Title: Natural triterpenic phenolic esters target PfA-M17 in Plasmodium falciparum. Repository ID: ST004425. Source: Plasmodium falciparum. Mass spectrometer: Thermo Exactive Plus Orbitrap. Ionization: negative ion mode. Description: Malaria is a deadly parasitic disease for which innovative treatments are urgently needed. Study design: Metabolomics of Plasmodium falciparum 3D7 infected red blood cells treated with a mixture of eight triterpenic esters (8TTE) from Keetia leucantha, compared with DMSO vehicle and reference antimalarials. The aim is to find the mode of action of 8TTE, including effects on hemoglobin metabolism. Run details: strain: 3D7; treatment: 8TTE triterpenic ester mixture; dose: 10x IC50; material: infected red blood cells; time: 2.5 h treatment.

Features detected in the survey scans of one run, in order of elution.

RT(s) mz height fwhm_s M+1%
226 293.097 3.6e6 10 11
226 141.016 1.6e6 2 -
226 484.113 4.4e5 14 17
227 102.055 1.2e6 3 6
227 147.042 5.8e5 13 9
227 145.996 5.5e5 7 7
228 102.055 1.1e6 4 6
228 146.049 5.0e5 4 -
228 146.032 5.0e5 3 -
230 148.049 1.3e6 5 -
231 217.002 7.7e5 10 -
233 141.016 3.4e6 3 5
233 228.048 2.3e6 27 -
234 168.027 1.0e6 5 -
235 146.042 6.2e5 6 -
235 244.012 4.0e5 28 9
235 141.016 3.6e6 4 -
235 87.045 2.8e6 3 -
235 155.001 6.0e5 4 -
236 132.029 9.7e5 2 -
236 250.029 5.1e5 11 8
237 141.016 3.8e6 4 -
239 87.045 2.8e6 3 -
240 155.001 7.3e5 13 2
240 223.019 4.8e5 12 7
241 141.016 3.8e6 2 -
242 137.040 2.5e6 2 -
243 87.044 3.0e6 5 -
243 88.040 7.6e5 4 -
243 115.003 4.9e5 4 -
244 301.064 4.5e5 10 10
244 87.044 3.2e6 10 -
245 219.042 5.1e5 5 -
245 119.016 3.8e5 5 -
246 132.027 6.7e5 4 -
247 219.042 5.8e5 3 -
248 115.003 9.6e5 3 4
248 119.016 4.9e5 3 -
250 146.045 2.7e6 10 -
250 219.042 5.6e5 2 -
